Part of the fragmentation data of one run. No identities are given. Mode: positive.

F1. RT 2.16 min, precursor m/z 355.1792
Ion m/z | int [%]
355.1776 | 100
339.1823 | 13
353.1652 | 9
187.0914 | 8
105.0379 | 7
220.9089 | 7
93.0357 | 5
319.1466 | 5
312.8963 | 5
157.0765 | 5
173.0762 | 5
161.1064 | 5
162.9786 | 5
269.0772 | 5
133.0731 | 4
201.0254 | 4
228.9369 | 4

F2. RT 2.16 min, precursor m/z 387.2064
Ion m/z | int [%]
387.2062 | 100
337.1665 | 44
355.1787 | 26
339.1884 | 11
356.1828 | 9
357.1579 | 7
109.0703 | 6
341.1702 | 5
385.2198 | 5
147.0900 | 5
165.1413 | 5
189.0793 | 5
385.1986 | 5
131.0560 | 4
327.2193 | 4
357.1914 | 4
185.0714 | 4
207.1005 | 4
385.1666 | 4
107.0548 | 4
345.1889 | 4
133.0368 | 4

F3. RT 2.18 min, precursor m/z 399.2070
Ion m/z | int [%]
399.2071 | 100
339.1825 | 21
340.1847 | 3
115.9308 | 1
341.1931 | 1
145.0755 | 1
105.0389 | 1
133.0767 | 1
273.0971 | 1
316.9675 | 1
123.0511 | 1
121.0707 | 1
183.0950 | 1
397.1914 | 1
342.2061 | 1

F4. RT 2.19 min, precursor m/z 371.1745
Ion m/z | int [%]
296.1261 | 100
371.1743 | 42
198.0824 | 35
297.1275 | 26
355.1817 | 24
369.1938 | 13
313.1294 | 13
205.0652 | 13
337.1706 | 13
247.9193 | 9
369.1574 | 9
138.9592 | 9
338.1734 | 8
105.0385 | 8
355.9354 | 8
173.0384 | 8
295.1152 | 7
339.1426 | 7
199.0862 | 7
354.1654 | 7
135.0522 | 7
271.9139 | 7

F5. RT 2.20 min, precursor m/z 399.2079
Ion m/z | int [%]
399.2070 | 100
339.1832 | 28
341.2006 | 7
340.1870 | 3
367.1468 | 2
107.0544 | 2
342.1997 | 2
341.1590 | 2
149.0723 | 2
133.9412 | 2
337.1697 | 1
147.0552 | 1
188.8974 | 1
115.9316 | 1
93.0385 | 1
214.8944 | 1
163.0511 | 1
270.9037 | 1
155.0582 | 1

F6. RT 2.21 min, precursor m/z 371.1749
Ion m/z | int [%]
296.1257 | 100
198.0812 | 36
371.1744 | 34
297.1272 | 17
355.1776 | 11
369.1946 | 7
353.1665 | 7
146.0477 | 6
337.1668 | 6
187.0517 | 5
109.0360 | 5
230.0727 | 5
145.0746 | 4
123.0535 | 4
157.0771 | 4
175.0894 | 4
195.0975 | 4
295.1188 | 4
224.9215 | 4
133.0741 | 4
129.0383 | 4
164.0580 | 4

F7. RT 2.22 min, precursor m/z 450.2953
Ion m/z | int [%]
134.0696 | 100
105.0387 | 44
135.0696 | 15
106.0459 | 8
392.2760 | 4
399.1736 | 4
189.0687 | 4
359.1801 | 4
354.9314 | 3
266.0508 | 3
353.1257 | 3
344.1457 | 3

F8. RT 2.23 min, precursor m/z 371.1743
Ion m/z | int [%]
296.1254 | 100
371.1715 | 37
198.0802 | 34
355.1783 | 18
297.1311 | 16
369.1935 | 11
369.1577 | 10
353.1601 | 8
230.0764 | 7
199.0889 | 6
105.0371 | 6
169.0768 | 5
91.0202 | 5
313.1251 | 5
137.0332 | 5
182.0913 | 5
157.0810 | 4
297.9842 | 4
144.0780 | 4
301.1731 | 4
107.0556 | 4
120.9519 | 4

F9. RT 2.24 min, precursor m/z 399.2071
Ion m/z | int [%]
399.2063 | 100
339.1822 | 32
367.1422 | 19
341.1992 | 13
340.1900 | 11
115.9299 | 10
397.1900 | 5
357.1855 | 5
109.0331 | 4
119.0553 | 4
291.0287 | 4
167.0198 | 4
219.0156 | 4
124.9625 | 4
243.0478 | 4
280.9241 | 4
183.0927 | 4
371.9134 | 4
262.9172 | 3
245.1668 | 3
232.1428 | 3
232.9095 | 3

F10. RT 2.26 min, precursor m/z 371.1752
Ion m/z | int [%]
371.1736 | 100
296.1263 | 57
355.1790 | 49
198.0816 | 22
369.1876 | 20
79.0199 | 17
107.0540 | 15
297.1268 | 13
145.0763 | 12
106.0070 | 12
290.8881 | 11
119.0574 | 11
151.0489 | 10
327.1759 | 10
353.1598 | 9
247.0869 | 9
116.9681 | 9
184.0692 | 9
243.9244 | 9
155.0580 | 9
269.9184 | 9
311.9313 | 9

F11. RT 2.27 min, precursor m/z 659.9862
Ion m/z | int [%]
341.1981 | 100
357.1973 | 45
355.1786 | 44
339.1832 | 40
341.1642 | 27
342.2011 | 23
343.2087 | 22
325.2017 | 12
359.2079 | 10
340.1837 | 10
343.1785 | 10
327.2179 | 8
356.1843 | 7
313.1315 | 6
345.2326 | 5
622.0286 | 4
371.1770 | 4
327.1822 | 4
399.2041 | 4
346.2324 | 4
328.2206 | 4
311.1239 | 4

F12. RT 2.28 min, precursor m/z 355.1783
Ion m/z | int [%]
355.1785 | 100
337.1660 | 16
339.1782 | 15
353.1631 | 7
211.1272 | 6
183.0956 | 5
340.1845 | 5
217.0991 | 4
196.1170 | 4
197.1142 | 4
159.0959 | 4
187.0061 | 4
131.0567 | 4
284.9274 | 4
195.0978 | 3
155.0650 | 3
211.0538 | 3

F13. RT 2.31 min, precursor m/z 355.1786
Ion m/z | int [%]
355.1786 | 100
337.1660 | 16
339.1833 | 12
353.1683 | 7
121.0365 | 6
338.1732 | 6
80.9104 | 5
211.0114 | 5
204.8673 | 4
210.1189 | 4
109.0356 | 3
227.1646 | 3

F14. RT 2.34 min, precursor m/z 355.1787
Ion m/z | int [%]
355.1771 | 100
339.1826 | 24
337.1704 | 13
147.0908 | 11
185.1121 | 11
144.9646 | 8
205.0241 | 7
133.0739 | 7
145.0374 | 7
129.0384 | 7
218.9733 | 6
159.0917 | 6
270.9058 | 6
151.0455 | 5
213.1428 | 5
179.0811 | 5
197.0341 | 5

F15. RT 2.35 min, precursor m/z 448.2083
Ion m/z | int [%]
384.2060 | 100
448.2102 | 57
385.2079 | 44
136.0472 | 17
272.1255 | 8
386.2171 | 8
257.0960 | 7
208.1109 | 6
243.0841 | 5
387.1786 | 4
222.1306 | 4
434.1799 | 3
433.1810 | 3
277.0858 | 3
353.1816 | 3
371.1835 | 2
410.2667 | 2
389.1869 | 2
206.1083 | 2
273.1254 | 2
389.2201 | 2
369.2139 | 2

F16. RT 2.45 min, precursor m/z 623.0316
Ion m/z | int [%]
623.0319 | 100
540.0042 | 85
477.9861 | 32
558.0146 | 29
475.9902 | 19
393.9651 | 19
455.9809 | 17
413.9712 | 13
415.9665 | 11
541.0059 | 10
331.9433 | 9
351.9498 | 6
457.9810 | 6
290.9141 | 5
289.9313 | 5
333.9396 | 4
353.9478 | 4

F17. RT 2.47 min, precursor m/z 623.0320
Ion m/z | int [%]
623.0311 | 100
540.0045 | 84
477.9854 | 36
558.0145 | 28
393.9622 | 20
455.9816 | 17
475.9901 | 16
413.9707 | 14
415.9664 | 12
331.9445 | 11
541.0043 | 10
351.9514 | 9
457.9779 | 5
333.9399 | 4
289.9309 | 4
478.9792 | 4
287.9343 | 4
395.9584 | 4
267.9283 | 4
353.9452 | 4

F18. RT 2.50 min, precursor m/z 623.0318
Ion m/z | int [%]
623.0317 | 100
540.0031 | 84
477.9848 | 31
558.0154 | 26
393.9632 | 19
475.9887 | 18
455.9834 | 15
331.9422 | 11
413.9694 | 10
415.9638 | 10
541.0070 | 9
289.9302 | 6
457.9759 | 6
353.9486 | 5
351.9493 | 5
269.9231 | 5
373.9557 | 4
333.9369 | 4
291.9261 | 4
395.9622 | 4
478.9864 | 3

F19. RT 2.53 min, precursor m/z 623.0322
Ion m/z | int [%]
623.0312 | 100
540.0050 | 87
477.9866 | 36
558.0149 | 29
393.9632 | 22
475.9880 | 22
455.9818 | 15
331.9447 | 12
413.9717 | 12
415.9655 | 11
541.0070 | 9
351.9507 | 8
457.9778 | 7
289.9306 | 7
290.9152 | 5
373.9572 | 5
478.9852 | 5
395.9625 | 4
416.9504 | 4

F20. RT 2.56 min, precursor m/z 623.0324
Ion m/z | int [%]
623.0323 | 100
540.0038 | 81
477.9854 | 27
558.0142 | 27
475.9887 | 20
393.9628 | 19
455.9818 | 16
415.9656 | 12
413.9716 | 11
541.0084 | 10
331.9428 | 8
457.9783 | 7
351.9517 | 6
289.9306 | 5
395.9601 | 4
373.9579 | 4
353.9481 | 4

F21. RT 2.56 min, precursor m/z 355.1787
Ion m/z | int [%]
355.1775 | 100
339.1829 | 11
353.1595 | 11
105.0393 | 10
337.1657 | 8
250.9220 | 6
239.1279 | 5
197.1120 | 5
338.1710 | 5
311.1894 | 5
223.1051 | 4
161.0724 | 4
138.9860 | 4
84.9260 | 4
216.1508 | 4
238.8590 | 4
119.0549 | 4
282.9688 | 4

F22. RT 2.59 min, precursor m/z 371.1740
Ion m/z | int [%]
371.1735 | 100
325.1306 | 10
355.1740 | 7
105.0390 | 5
187.0924 | 5
203.0867 | 3
369.1953 | 3
157.0788 | 3
327.1430 | 3
183.0938 | 3
202.0702 | 3
299.1040 | 3
326.1375 | 3
353.9486 | 3
187.0540 | 3
297.9868 | 3
369.1543 | 3
189.0661 | 3
150.0413 | 3
177.0618 | 3
107.0551 | 3
193.0764 | 3

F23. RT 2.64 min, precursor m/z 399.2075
Ion m/z | int [%]
399.2073 | 100
339.1831 | 28
340.1869 | 5
341.1975 | 2
115.9288 | 2
397.1960 | 1
183.0952 | 1
197.1119 | 1
171.0939 | 1
133.0733 | 1
154.9769 | 1
321.1714 | 1
357.2049 | 1
119.0572 | 1
91.0196 | 1
111.0495 | 1
216.1281 | 1
342.2061 | 1
224.9240 | 1
315.1646 | 1
353.1650 | 1
144.9657 | 1

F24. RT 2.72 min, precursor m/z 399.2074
Ion m/z | int [%]
399.2067 | 100
339.1819 | 11
340.1850 | 3
303.1417 | 2
341.1911 | 1
155.0622 | 1
159.0925 | 1
133.0726 | 1
161.0700 | 1
355.1545 | 1
357.1925 | 1
169.0760 | 1

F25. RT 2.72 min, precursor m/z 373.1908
Ion m/z | int [%]
373.1893 | 100
371.1742 | 16
355.1745 | 7
269.1748 | 5
353.1607 | 5
211.1310 | 5
119.0574 | 5
131.0574 | 5
199.0954 | 5
143.0589 | 4
155.0620 | 4
197.1123 | 4
175.0908 | 4
145.0750 | 4
213.1121 | 4
157.0772 | 4
183.0948 | 4
317.1553 | 4
357.1934 | 4
297.1785 | 3
355.9445 | 3
171.0972 | 3

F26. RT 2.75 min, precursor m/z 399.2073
Ion m/z | int [%]
399.2072 | 100
339.1827 | 11
340.1872 | 3
303.1440 | 2
341.1987 | 1
119.0579 | 1
171.0905 | 1
107.0540 | 1
355.1526 | 1
242.1117 | 1
149.0711 | 1
95.0542 | 1
109.0354 | 1
131.0589 | 1
243.1194 | 1
197.1132 | 1

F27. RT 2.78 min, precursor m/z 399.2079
Ion m/z | int [%]
399.2064 | 100
339.1828 | 25
341.2013 | 13
145.0425 | 8
357.1975 | 7
171.0953 | 6
93.0383 | 5
185.0699 | 5
181.0792 | 4
340.1869 | 4
397.1943 | 4
105.0399 | 4
135.0535 | 4
138.9801 | 4
119.0623 | 3
183.0932 | 3
337.1810 | 3
387.1352 | 3
95.0554 | 3
159.0938 | 3
139.0873 | 3
155.0590 | 3

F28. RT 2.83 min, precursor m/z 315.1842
Ion m/z | int [%]
105.0387 | 100
119.0564 | 79
145.0752 | 79
133.0747 | 71
131.0583 | 69
209.1138 | 65
147.0906 | 63
159.0924 | 61
157.0778 | 56
181.0800 | 53
107.0549 | 52
171.0940 | 50
93.0363 | 49
143.0585 | 48
149.0716 | 47
169.0779 | 46
195.0972 | 41
121.0721 | 40
197.1120 | 38
161.0723 | 37
91.0214 | 35
155.0612 | 35

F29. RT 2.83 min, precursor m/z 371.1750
Ion m/z | int [%]
371.1741 | 100
313.1295 | 30
355.1778 | 16
369.1963 | 11
369.1576 | 9
105.0396 | 8
179.0511 | 7
327.1468 | 7
247.9204 | 6
356.2551 | 5
187.0898 | 4
207.0974 | 4
353.1589 | 4
299.1072 | 4
183.0981 | 4
244.0883 | 4
117.0391 | 4
159.0621 | 4
121.0370 | 4
339.1451 | 4
177.0617 | 4
109.0711 | 3

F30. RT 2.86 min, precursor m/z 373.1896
Ion m/z | int [%]
373.1902 | 100
371.1736 | 29
355.1794 | 26
313.1307 | 9
119.0554 | 7
175.0890 | 6
143.0588 | 5
131.0572 | 5
181.0821 | 5
356.1852 | 4
223.1272 | 4
151.0873 | 4
169.0785 | 4
157.0784 | 4
195.0955 | 4
168.0672 | 4
133.0732 | 3
121.0701 | 3
297.1738 | 3
199.0947 | 3
93.0359 | 3
149.0685 | 3

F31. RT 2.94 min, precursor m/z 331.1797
Ion m/z | int [%]
173.0739 | 100
145.0752 | 47
161.0722 | 41
135.0548 | 36
119.0563 | 35
157.0772 | 34
159.0925 | 31
313.1684 | 30
267.1591 | 30
169.0779 | 29
147.0558 | 27
215.0870 | 27
143.0592 | 27
185.0754 | 27
295.1558 | 27
131.0582 | 26
149.0705 | 26
159.0580 | 26
239.1643 | 25
187.0878 | 25
109.0341 | 24
175.0894 | 24

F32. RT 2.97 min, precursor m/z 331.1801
Ion m/z | int [%]
173.0727 | 100
135.0549 | 57
145.0772 | 56
143.0596 | 50
119.0576 | 48
105.0384 | 47
149.0704 | 45
159.0933 | 44
131.0574 | 43
161.0736 | 43
199.0922 | 42
157.0772 | 40
183.0971 | 36
267.1599 | 36
189.0714 | 35
185.0766 | 35
95.0533 | 33
121.0348 | 32
187.0911 | 30
123.0524 | 29
197.0775 | 29
133.0740 | 28

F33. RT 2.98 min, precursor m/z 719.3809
Ion m/z | int [%]
371.2101 | 100
371.1767 | 49
372.2137 | 26
387.2062 | 26
373.1912 | 18
369.1609 | 14
372.1760 | 12
353.1638 | 12
369.1924 | 9
355.1787 | 9
399.2023 | 8
387.1729 | 8
401.2254 | 7
719.3742 | 7
354.1715 | 6
388.2138 | 6
357.1953 | 6
339.1830 | 6
375.2055 | 5
385.1936 | 5
313.1296 | 5
389.2030 | 5

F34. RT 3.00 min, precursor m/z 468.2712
Ion m/z | int [%]
404.2696 | 100
468.2710 | 74
405.2741 | 28
234.1295 | 17
194.1076 | 13
166.0610 | 9
333.2283 | 4
406.2774 | 4
453.2488 | 4
262.1746 | 3
235.1333 | 2
388.2769 | 2
195.1114 | 2
454.2460 | 1
152.0461 | 1
126.0366 | 1
302.2008 | 1
334.2370 | 1
263.1807 | 1

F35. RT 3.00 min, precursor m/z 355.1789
Ion m/z | int [%]
355.1784 | 100
353.1643 | 53
133.0737 | 14
339.1848 | 14
81.0353 | 13
181.0778 | 8
353.1273 | 8
173.1129 | 7
189.1026 | 7
225.1093 | 6
155.0665 | 6
169.0454 | 6
285.1088 | 6
337.1660 | 6
251.1654 | 5
142.0510 | 5
327.1809 | 5
93.0396 | 5
145.0736 | 5
163.0212 | 5
183.0966 | 5
107.0578 | 5

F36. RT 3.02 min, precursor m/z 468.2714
Ion m/z | int [%]
404.2700 | 100
468.2706 | 62
405.2734 | 27
234.1297 | 18
194.1075 | 13
166.0617 | 13
333.2303 | 6
453.2481 | 5
262.1764 | 5
406.2766 | 4
235.1340 | 4
126.0379 | 3
302.1995 | 2
402.2560 | 2
195.1118 | 2
388.2801 | 2
466.2525 | 2
152.0443 | 2
303.2187 | 2
403.2536 | 1

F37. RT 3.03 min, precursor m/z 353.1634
Ion m/z | int [%]
353.1636 | 100
159.0932 | 16
143.0605 | 16
157.0772 | 15
121.0732 | 13
335.1517 | 13
105.0391 | 12
135.0544 | 11
215.1211 | 11
133.0756 | 10
171.0919 | 10
91.0195 | 10
137.0691 | 10
119.0571 | 9
129.0425 | 9
158.0837 | 8
147.0896 | 8
187.1236 | 8
149.0710 | 8
95.0545 | 8
93.0368 | 7
199.0919 | 7

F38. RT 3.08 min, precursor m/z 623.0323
Ion m/z | int [%]
623.0319 | 100
540.0040 | 83
477.9862 | 31
558.0162 | 25
475.9899 | 18
455.9830 | 15
393.9618 | 15
413.9680 | 10
415.9665 | 9
541.0078 | 9
331.9421 | 8
351.9514 | 7
457.9785 | 6
289.9291 | 5
269.9236 | 4
373.9590 | 4
291.9261 | 4

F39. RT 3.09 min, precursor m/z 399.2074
Ion m/z | int [%]
399.2071 | 100
339.1824 | 17
397.1919 | 8
144.0557 | 7
341.1960 | 5
339.1431 | 4
340.1872 | 4
357.2019 | 2
231.1216 | 2
337.1676 | 2
133.0711 | 2
391.1750 | 2
199.1243 | 2
383.2093 | 2
257.1349 | 1
340.1446 | 1
129.0414 | 1
137.0332 | 1
221.0981 | 1
131.0569 | 1
133.9407 | 1
107.0544 | 1

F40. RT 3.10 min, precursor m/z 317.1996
Ion m/z | int [%]
133.0747 | 100
119.0563 | 95
145.0752 | 92
107.0551 | 83
159.0940 | 73
131.0575 | 68
157.0768 | 68
171.0949 | 64
105.0394 | 60
143.0597 | 58
161.0720 | 53
93.0377 | 51
91.0212 | 48
197.1120 | 46
149.0712 | 43
121.0725 | 42
147.0925 | 38
169.0796 | 37
175.0907 | 36
155.0603 | 36
159.0561 | 36
185.1102 | 35

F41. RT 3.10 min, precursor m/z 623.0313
Ion m/z | int [%]
623.0311 | 100
540.0040 | 85
477.9848 | 34
558.0142 | 28
475.9914 | 20
393.9636 | 17
455.9823 | 14
413.9720 | 12
415.9670 | 12
541.0071 | 10
331.9435 | 9
351.9506 | 7
289.9309 | 5
457.9758 | 5
290.9125 | 4
269.9242 | 4

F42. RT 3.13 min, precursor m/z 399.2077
Ion m/z | int [%]
399.2068 | 100
339.1836 | 35
397.1916 | 12
339.1454 | 8
341.1997 | 6
340.1833 | 5
144.0544 | 3
373.1660 | 3
355.1765 | 3
341.1583 | 2
357.1872 | 2
161.0714 | 2
243.0444 | 2
355.1457 | 2
95.0148 | 2
353.1913 | 2
215.1299 | 2
121.0747 | 2
256.8674 | 2
131.0588 | 2
145.0558 | 2
93.0352 | 1

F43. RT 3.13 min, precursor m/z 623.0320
Ion m/z | int [%]
623.0316 | 100
540.0034 | 76
477.9853 | 31
558.0143 | 29
393.9641 | 18
475.9901 | 17
455.9832 | 15
415.9666 | 11
413.9704 | 10
541.0073 | 9
331.9425 | 9
351.9487 | 7
289.9308 | 5
329.9474 | 4
457.9781 | 4
291.9269 | 4
287.9364 | 4
353.9468 | 3
395.9578 | 3

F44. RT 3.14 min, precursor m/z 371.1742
Ion m/z | int [%]
371.1745 | 100
369.1577 | 33
369.1895 | 24
353.1613 | 17
355.1814 | 14
134.0070 | 14
339.1521 | 13
187.0526 | 9
354.1563 | 9
133.0726 | 9
201.0711 | 9
93.0361 | 9
159.0582 | 8
313.1328 | 7
95.0495 | 7
242.9325 | 7
331.9423 | 7
107.0574 | 6
233.0993 | 6
185.1151 | 6
256.9501 | 6
311.1842 | 6

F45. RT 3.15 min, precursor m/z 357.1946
Ion m/z | int [%]
357.1938 | 100
339.1831 | 20
355.1791 | 19
145.0744 | 6
157.0739 | 6
131.0592 | 5
133.0735 | 5
143.0584 | 5
195.0988 | 5
340.1878 | 5
105.0378 | 4
337.1663 | 4
251.1635 | 4
169.0769 | 4
129.0422 | 3
183.0963 | 3
209.1156 | 3
119.0617 | 3
213.1064 | 3
166.0561 | 3
181.0791 | 3
109.0362 | 3

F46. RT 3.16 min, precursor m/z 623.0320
Ion m/z | int [%]
623.0322 | 100
540.0043 | 79
477.9860 | 30
558.0145 | 24
475.9888 | 18
455.9826 | 16
393.9632 | 14
413.9690 | 13
415.9656 | 9
541.0071 | 8
331.9424 | 8
289.9313 | 6
351.9513 | 6
457.9772 | 4
291.9274 | 4
269.9246 | 4

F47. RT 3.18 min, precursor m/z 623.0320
Ion m/z | int [%]
623.0330 | 100
540.0042 | 88
477.9837 | 33
558.0154 | 26
475.9891 | 21
393.9645 | 20
455.9839 | 18
331.9426 | 13
415.9661 | 13
413.9721 | 11
541.0061 | 9
289.9311 | 7
351.9496 | 6
353.9487 | 5
457.9786 | 5
269.9228 | 5
333.9391 | 5
290.9139 | 4
478.9834 | 4
287.9341 | 4
352.9353 | 4
311.9367 | 4

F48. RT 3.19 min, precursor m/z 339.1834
Ion m/z | int [%]
339.1862 | 100
119.0569 | 27
93.0373 | 26
337.1687 | 24
159.0921 | 18
227.1331 | 16
183.0972 | 14
145.0738 | 14
133.0748 | 14
151.0483 | 13
161.1082 | 13
121.0727 | 13
249.9327 | 13
125.0685 | 12
105.0390 | 12
224.9635 | 12
144.9665 | 11
161.0682 | 11
143.0591 | 11
180.1019 | 10
185.1125 | 10
205.0689 | 10

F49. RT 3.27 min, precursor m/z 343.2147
Ion m/z | int [%]
343.2144 | 100
341.1971 | 62
145.0770 | 19
107.0555 | 14
135.0545 | 13
159.0926 | 12
105.0385 | 12
121.0734 | 10
177.0658 | 10
253.2581 | 10
169.0783 | 10
131.0603 | 9
119.0572 | 9
147.0881 | 9
185.1091 | 8
93.0363 | 8
157.0797 | 7
197.1119 | 7
252.2566 | 7
199.0941 | 7
137.0680 | 6
189.1412 | 6

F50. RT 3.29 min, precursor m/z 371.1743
Ion m/z | int [%]
371.1752 | 100
369.1600 | 22
353.1638 | 8
355.1827 | 5
119.0567 | 4
157.0751 | 4
219.0813 | 4
169.0787 | 3
354.1635 | 3
91.0218 | 3
105.0396 | 3
329.1322 | 3
159.0936 | 2
173.1109 | 2
185.1112 | 2
95.0169 | 2
171.0976 | 2
175.0091 | 2
329.1620 | 2
297.1306 | 2
355.9501 | 2
131.0585 | 2

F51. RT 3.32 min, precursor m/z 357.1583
Ion m/z | int [%]
297.1334 | 100
357.1579 | 73
298.1371 | 14
355.1781 | 6
257.1388 | 6
195.0966 | 4
157.0758 | 3
197.1120 | 3
145.0763 | 3
315.1447 | 3
105.0401 | 2
143.0590 | 2
171.0955 | 2
299.1412 | 2
169.0779 | 2
199.0931 | 2
119.0567 | 2
211.1291 | 2
239.1273 | 2
121.0366 | 2
181.0800 | 2
159.0566 | 2

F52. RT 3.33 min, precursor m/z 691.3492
Ion m/z | int [%]
357.1583 | 100
358.1615 | 23
297.1341 | 20
298.1375 | 4
355.1780 | 3
359.1643 | 3
356.1838 | 1

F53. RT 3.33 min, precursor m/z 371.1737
Ion m/z | int [%]
371.1754 | 100
369.1587 | 62
369.1920 | 23
351.1456 | 18
355.1844 | 15
169.0738 | 13
167.0582 | 12
143.0629 | 11
155.0634 | 11
145.0748 | 11
131.0578 | 11
119.0559 | 9
237.1079 | 9
251.1648 | 9
133.0740 | 8
135.0548 | 8
105.0408 | 8
175.0933 | 7
159.0874 | 7
107.0539 | 7
149.1040 | 6
187.0491 | 6

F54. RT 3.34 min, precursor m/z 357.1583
Ion m/z | int [%]
297.1335 | 100
357.1582 | 78
298.1376 | 15
355.1783 | 10
257.1389 | 4
119.0565 | 3
159.0921 | 3
315.1440 | 3
157.0770 | 3
163.0535 | 2
197.1120 | 2
169.0782 | 2
159.0577 | 2
131.0575 | 2
143.0594 | 2
211.1281 | 2
195.0963 | 2
145.0754 | 2
299.1382 | 2
105.0393 | 2
95.0521 | 2
155.0603 | 2

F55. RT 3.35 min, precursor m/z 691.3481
Ion m/z | int [%]
357.1583 | 100
358.1612 | 21
297.1337 | 20
355.1781 | 8
298.1382 | 4
359.1648 | 3
356.1838 | 2
359.2084 | 2
354.1655 | 1
353.1657 | 1

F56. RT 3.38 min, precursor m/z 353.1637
Ion m/z | int [%]
353.1637 | 100
297.1302 | 65
165.0700 | 60
173.1092 | 53
159.0928 | 49
105.0394 | 47
79.0196 | 46
147.0896 | 45
159.0566 | 44
107.0554 | 43
84.9248 | 42
119.0574 | 40
131.0591 | 38
211.1270 | 33
161.1071 | 32
181.0636 | 32
220.8894 | 32
276.8865 | 30
199.1289 | 30
93.0387 | 30
123.0512 | 29
128.0334 | 29

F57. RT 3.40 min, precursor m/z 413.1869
Ion m/z | int [%]
413.1855 | 100
353.1618 | 69
354.1663 | 17
355.1777 | 12
309.1678 | 10
369.1967 | 5
119.0582 | 5
145.0763 | 4
211.1295 | 3
343.2109 | 3
129.0424 | 3
235.0480 | 3
239.1652 | 3
187.0953 | 3
126.0423 | 3
131.0597 | 3
133.0418 | 3
149.0710 | 2
357.1921 | 2
343.1813 | 2
351.1465 | 2
219.0412 | 2

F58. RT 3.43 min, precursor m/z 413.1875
Ion m/z | int [%]
413.1870 | 100
353.1624 | 82
355.1799 | 37
354.1670 | 19
337.1698 | 13
357.1933 | 12
169.0763 | 12
309.1711 | 11
373.2060 | 11
371.1709 | 10
356.1841 | 9
93.0382 | 8
145.0734 | 7
185.1133 | 7
109.0715 | 7
207.0977 | 6
297.1383 | 6
221.1242 | 5
107.0574 | 5
126.0376 | 5
138.0248 | 5
224.9221 | 5

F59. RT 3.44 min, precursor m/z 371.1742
Ion m/z | int [%]
371.1750 | 100
369.1632 | 6
369.1928 | 5
355.1786 | 4
121.0389 | 3
143.0620 | 3
327.1462 | 3
105.0382 | 3
194.0857 | 3
123.0524 | 3
147.0935 | 3
232.9104 | 3
195.0957 | 3
109.0340 | 2
295.1507 | 2
339.1808 | 2
329.1916 | 2
133.0407 | 2
197.1135 | 2
215.0898 | 2
159.0895 | 2
321.1256 | 2

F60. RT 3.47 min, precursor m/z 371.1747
Ion m/z | int [%]
371.1734 | 100
369.1889 | 10
119.0570 | 9
355.1822 | 8
171.0919 | 7
147.0889 | 7
145.0760 | 7
183.0946 | 6
157.0753 | 6
339.1896 | 5
327.1486 | 5
195.0963 | 5
133.0709 | 5
143.0580 | 5
213.0756 | 5
58.9202 | 5
343.1772 | 4
79.0193 | 4
105.0387 | 4
147.0540 | 4
84.9939 | 4
91.0206 | 4

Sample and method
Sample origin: Sarcophyton glaucum
MS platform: maXis
Run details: genotype: clade F; method: C18 reverse phase, ESI positive, maXis; material: soft coral tissue, dried; latitude and longitude as deposited: 7.54 N, 134.47 E; extract: dichloromethane-methanol (1:1)
Title: Sarcophyton coral samples from Palau
Repository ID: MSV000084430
